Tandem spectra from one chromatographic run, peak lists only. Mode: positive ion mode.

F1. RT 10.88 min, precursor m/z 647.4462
317.176 4
318.177 5
333.209 4
337.108 49
338.112 6
380.251 4
389.255 5
438.293 5
447.301 4
467.313 3
505.340 3
525.357 4
563.383 4
621.430 4
628.769 36
629.104 29
629.438 15
629.775 6
644.502 7
645.485 6
645.511 7
647.445 100

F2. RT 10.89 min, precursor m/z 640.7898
117.093 9
175.134 5
186.128 6
313.202 5
317.174 29
371.247 5
380.251 9
389.254 12
409.274 14
409.773 8
438.294 12
438.795 7
447.299 14
467.319 9
467.817 7
496.339 12
505.344 7
525.361 7
638.102 67
638.434 100
638.769 59
639.102 23

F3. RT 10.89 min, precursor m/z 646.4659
317.177 78
318.182 22
333.209 14
337.109 100
380.252 18
389.258 15
409.270 20
438.294 21
447.298 24
467.313 16
496.336 12
505.339 15
563.379 17
583.904 10
621.422 17
628.768 64
629.105 53
629.443 16
643.500 46
644.455 12
644.508 25
646.469 13

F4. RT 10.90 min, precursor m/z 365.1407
90.978 23
106.039 2
158.967 10
226.952 4
243.102 6
363.214 3
365.140 100

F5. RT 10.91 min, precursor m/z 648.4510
337.109 4
338.112 1
628.768 2
629.103 1
629.438 1
648.451 100

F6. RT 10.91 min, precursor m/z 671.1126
385.239 4
647.447 7
647.777 7
648.117 85
648.452 100
648.786 76
649.121 33
649.457 10
669.518 4

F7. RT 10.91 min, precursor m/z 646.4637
117.093 16
317.177 80
318.178 20
337.109 100
380.252 26
389.257 27
409.271 20
438.293 33
447.298 52
467.315 27
467.819 18
496.331 19
505.342 23
563.386 22
621.425 31
628.767 52
629.102 36
643.499 45
644.498 23

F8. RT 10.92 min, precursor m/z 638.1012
117.093 8
158.968 7
175.135 8
226.955 22
351.230 9
371.244 7
380.252 14
389.254 12
409.273 21
409.776 10
438.293 31
438.796 8
447.299 25
467.315 19
467.819 11
496.338 21
505.340 8
525.359 8
554.380 7
623.432 7
635.532 8
638.101 100

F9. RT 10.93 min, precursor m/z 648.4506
337.109 3
628.769 1
629.106 1
648.451 100

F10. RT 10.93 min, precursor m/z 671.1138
648.116 86
648.451 100
648.786 67
649.120 31
649.455 9

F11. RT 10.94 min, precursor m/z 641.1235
117.093 14
313.203 12
317.177 25
351.229 13
380.251 26
389.257 22
409.273 31
409.774 16
438.294 31
438.796 14
447.299 22
467.317 23
467.818 11
496.336 14
496.835 12
505.340 11
525.357 12
638.101 87
638.438 100
638.769 63
639.103 21
639.439 13

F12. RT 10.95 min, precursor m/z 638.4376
117.093 11
158.967 14
175.136 11
226.955 25
313.202 15
351.230 13
371.245 10
380.251 26
389.257 20
409.274 32
409.775 11
438.296 32
438.798 11
447.296 24
467.316 28
467.817 14
496.336 21
496.838 10
505.338 15
525.359 19
554.380 11
638.437 100

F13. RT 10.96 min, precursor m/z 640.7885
117.092 20
317.176 28
351.228 16
380.251 28
380.752 14
389.255 27
409.272 35
409.774 14
438.295 40
438.795 19
447.296 29
467.316 30
467.818 17
496.334 24
496.840 17
505.342 13
525.362 14
563.381 13
638.101 74
638.437 100
638.771 51
639.104 24

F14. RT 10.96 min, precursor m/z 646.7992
317.176 39
337.109 100
380.253 30
389.255 35
409.272 29
438.296 34
447.297 40
467.313 30
496.337 19
505.339 33
525.356 16
563.381 30
621.425 28
643.224 16
643.495 30
644.498 18

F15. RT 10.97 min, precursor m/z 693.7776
226.954 8
648.115 100
648.449 98
648.786 65
649.121 30
649.453 13
690.581 7
690.801 4
691.139 8
691.473 57
691.572 8
691.806 52
692.141 31

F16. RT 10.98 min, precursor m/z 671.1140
648.116 95
648.451 100
648.785 68
649.120 31
649.455 12

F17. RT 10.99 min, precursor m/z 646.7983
117.094 20
175.135 21
186.128 20
317.175 31
337.109 100
371.245 21
380.252 27
389.257 55
409.272 36
438.292 49
447.296 59
467.318 40
496.335 30
505.340 43
554.380 19
563.382 39
621.424 52
622.430 20
643.503 27

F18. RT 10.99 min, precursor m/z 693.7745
226.956 5
648.116 92
648.453 100
648.784 71
649.117 26
649.455 9
649.790 5
667.795 4
690.564 5
690.800 6
691.136 6
691.471 50
691.557 7
691.805 49
692.137 33

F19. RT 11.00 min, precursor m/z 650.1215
648.115 93
648.450 100

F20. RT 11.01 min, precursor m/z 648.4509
337.109 1
648.450 100

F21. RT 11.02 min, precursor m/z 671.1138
648.117 91
648.451 100
648.786 68
649.120 31
649.455 10
667.799 4

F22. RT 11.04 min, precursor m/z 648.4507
337.108 1
648.450 100

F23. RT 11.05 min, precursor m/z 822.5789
226.953 2
409.273 1
438.299 1
467.309 1
525.352 1
554.375 1
648.110 2
648.445 2
648.792 1
785.552 1
805.058 2
805.309 2
805.559 2
806.065 1
818.896 2
819.227 4
819.563 5
819.890 2
820.080 1
820.228 1
820.586 1
822.580 100

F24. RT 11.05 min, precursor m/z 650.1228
648.115 93
648.450 100

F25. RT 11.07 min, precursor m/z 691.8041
216.923 6
226.953 8
648.117 100
648.449 93
648.784 59
649.120 29
649.450 5
666.794 10
667.122 12
667.461 33
667.801 30
668.130 19
668.466 10
688.225 17
688.482 17
688.728 14
688.975 7
689.461 12
689.539 10
689.708 6
689.953 9
691.807 78

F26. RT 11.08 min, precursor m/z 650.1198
648.115 94
648.450 100

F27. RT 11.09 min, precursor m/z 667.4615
648.115 100
648.451 93
648.784 54
649.119 20
649.453 5
667.462 92

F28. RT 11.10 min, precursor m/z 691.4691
226.954 7
648.115 84
648.449 90
648.784 48
649.117 22
649.453 8
666.792 14
667.128 17
667.462 72
667.799 62
668.134 40
668.463 17
668.795 7
687.977 20
688.224 30
688.479 28
688.731 21
688.975 7
689.468 14
689.527 15
689.715 8
691.471 100

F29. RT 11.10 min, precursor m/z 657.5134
317.175 100
318.179 18
654.111 4
654.543 12
655.504 7
657.514 40

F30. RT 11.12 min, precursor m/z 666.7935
648.115 97
648.450 100
648.782 51
649.119 16
649.455 5
663.472 14
664.475 8
666.790 61

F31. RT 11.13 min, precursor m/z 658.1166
317.176 100
318.178 16
389.253 6
409.271 4
467.315 4
654.541 4
655.504 6
656.448 6
658.118 29

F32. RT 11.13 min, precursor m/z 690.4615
216.927 5
226.954 5
403.247 5
648.116 34
648.448 32
648.785 17
649.122 7
666.789 17
667.126 20
667.462 87
667.799 100
668.130 66
668.468 36
668.799 13
669.134 5
687.518 13
687.979 17
688.230 33
688.476 31
688.549 7
688.724 16

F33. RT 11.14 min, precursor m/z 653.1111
317.174 22
337.108 100
338.112 19
648.448 5
648.783 8
649.121 16
649.453 67
649.787 39
650.117 14
650.454 4
651.456 24
653.112 9

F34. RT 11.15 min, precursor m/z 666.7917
438.292 5
648.115 87
648.449 75
648.784 36
649.119 13
663.470 18
664.475 10
666.791 100

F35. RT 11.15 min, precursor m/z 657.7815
313.203 6
315.161 7
317.176 100
318.179 18
331.212 5
351.224 5
380.249 7
389.257 9
409.273 11
409.772 7
438.294 8
438.799 4
447.293 7
467.309 8
467.821 7
496.339 6
496.831 5
505.340 5
642.448 4
654.542 15
655.518 11
657.781 89

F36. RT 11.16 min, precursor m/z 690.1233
648.116 12
648.449 10
648.782 6
666.793 6
667.123 8
667.463 87
667.798 100
668.132 65
668.463 26
668.804 9
687.520 6
687.976 11
688.228 15
688.476 15

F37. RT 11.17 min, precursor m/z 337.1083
335.187 19
337.108 100

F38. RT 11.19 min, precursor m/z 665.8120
331.209 9
380.254 12
389.255 18
409.271 26
438.291 17
438.797 10
447.296 17
467.312 10
467.817 12
496.333 19
505.341 15
525.351 13
563.386 12
621.416 15
648.116 72
648.450 65
648.788 16
662.445 14
662.550 14
662.957 10
663.471 100

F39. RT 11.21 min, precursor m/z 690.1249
667.464 81
667.797 100
668.132 66
668.466 30
668.801 12
688.226 6
688.478 6

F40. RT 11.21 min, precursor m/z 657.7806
186.127 12
317.175 100
318.178 21
342.225 10
351.228 15
371.244 13
380.251 23
380.753 11
389.255 20
409.272 36
409.775 13
438.293 36
438.796 16
447.298 23
467.312 27
496.336 23
496.839 12
505.345 11
525.358 12
654.542 16
655.546 13
657.783 82

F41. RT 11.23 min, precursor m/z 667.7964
648.115 1
667.797 100

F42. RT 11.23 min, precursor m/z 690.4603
667.462 89
667.797 100
668.132 65
668.466 32
668.800 12
688.225 5
688.475 6

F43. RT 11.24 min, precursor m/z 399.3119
90.977 2
129.988 3
396.427 6
396.461 10
397.305 4
397.428 2
397.464 3
399.312 100

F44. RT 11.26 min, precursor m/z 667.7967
666.792 1
667.124 2
667.462 88
667.655 1
667.797 100
668.131 68

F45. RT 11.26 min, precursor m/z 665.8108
117.092 30
380.250 46
389.254 42
409.272 44
438.292 53
447.297 60
467.312 55
467.815 27
496.333 47
505.337 46
525.355 23
554.378 28
563.380 43
621.426 36
662.543 27
662.578 27
662.707 25
662.909 23
663.472 100

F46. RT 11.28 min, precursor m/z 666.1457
117.092 31
380.252 35
389.254 46
409.270 50
409.774 30
438.292 41
438.794 29
447.296 59
467.314 58
467.817 25
496.337 34
496.839 31
505.339 51
525.359 35
563.384 53
621.422 59
662.554 25
663.471 100
664.475 42

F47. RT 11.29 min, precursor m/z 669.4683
667.462 89
667.797 100

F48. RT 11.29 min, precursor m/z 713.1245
401.234 27
402.237 6
667.463 100
667.797 99
668.134 70
668.462 29
668.803 9
669.139 5
687.144 4
710.484 11
710.816 48
711.152 66
711.490 50
711.579 10

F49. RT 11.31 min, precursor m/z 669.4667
667.462 89
667.796 100

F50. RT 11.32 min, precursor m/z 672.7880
648.119 5
648.449 5
667.795 6
668.130 10
668.465 14
668.799 29
669.134 100
669.468 54
669.802 17
670.145 5
672.789 19

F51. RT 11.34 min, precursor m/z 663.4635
117.093 38
351.228 39
380.251 71
389.254 59
409.271 84
409.774 45
438.292 100
438.793 52
447.296 84
467.313 88
467.816 49
495.268 51
496.334 65
496.836 38
505.338 44
525.354 52
525.858 32
551.333 36
554.375 36
563.380 35
621.422 38
663.469 53

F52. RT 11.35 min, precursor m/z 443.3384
179.068 3
259.041 4
315.103 7
389.171 6
441.317 5
443.338 100

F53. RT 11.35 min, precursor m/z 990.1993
505.341 1
667.793 1
990.199 100

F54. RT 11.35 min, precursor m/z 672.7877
667.460 4
667.802 5
668.133 15
668.466 20
668.800 30
669.133 100
669.468 52
669.800 14
672.792 21

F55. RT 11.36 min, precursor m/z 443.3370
90.979 2
179.072 5
259.035 6
315.101 6
333.105 2
389.174 8
441.341 4
443.338 100

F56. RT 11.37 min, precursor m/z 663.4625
117.092 41
351.227 40
380.249 67
380.751 35
389.255 66
409.271 90
409.773 54
438.293 100
438.793 49
447.296 73
467.313 93
467.816 52
495.272 63
496.335 80
496.837 46
505.339 49
525.354 58
525.859 38
551.333 47
554.377 37
563.384 34
663.469 63

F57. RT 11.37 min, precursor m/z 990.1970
226.956 1
389.255 1
621.434 1
737.509 1
987.713 1
990.199 100

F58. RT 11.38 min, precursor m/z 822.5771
117.091 1
226.955 1
380.249 1
667.465 2
667.798 3
668.135 2
685.441 16
686.444 7
687.449 2
805.055 1
805.297 1
805.556 2
805.807 1
807.134 1
819.562 3
819.800 2
820.064 3
820.319 2
820.559 2
822.577 100

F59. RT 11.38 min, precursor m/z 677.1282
129.988 6
337.108 19
365.139 57
366.140 9
389.253 10
438.293 11
439.211 6
447.294 13
495.271 31
496.274 7
505.339 11
551.330 28
552.338 13
607.396 36
608.397 13
621.432 8
663.462 21
664.465 10
674.550 7
675.458 8
675.515 6
677.125 100

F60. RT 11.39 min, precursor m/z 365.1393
90.979 36
158.966 22
226.955 11
243.101 2
363.214 3
365.139 100

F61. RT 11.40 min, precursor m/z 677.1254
265.962 8
337.107 33
338.113 7
365.138 63
366.143 16
389.252 7
438.293 11
447.298 7
467.310 11
495.270 22
505.341 7
551.330 29
552.327 7
563.374 6
607.393 16
608.401 7
663.460 14
673.466 6
675.245 6
675.461 9
675.521 13
677.128 100

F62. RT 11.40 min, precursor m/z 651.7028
226.953 5
337.107 100
338.111 20
648.110 10
648.452 22
648.786 10
649.122 8
649.188 8
649.441 5
651.703 38

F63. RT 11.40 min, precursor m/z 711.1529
365.138 9
366.145 7
551.335 6
641.455 5
667.463 100
667.796 84
668.132 50
668.464 24
668.799 6
686.137 16
686.471 20
686.808 80
687.143 88
687.478 33
687.810 13
688.144 10
707.493 17
708.502 12
709.514 6
711.151 63

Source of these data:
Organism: Homo sapiens
Instrument: impact
This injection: clinical group: healthy; extract: methanol-water (1:1); method: C18 reverse phase, positive ESI, Bruker Maxis Impact; material: feces
Title: SEED Grants - - Fecal
Keywords: GNPS, SEED Grants, Metabolomics, Fecal
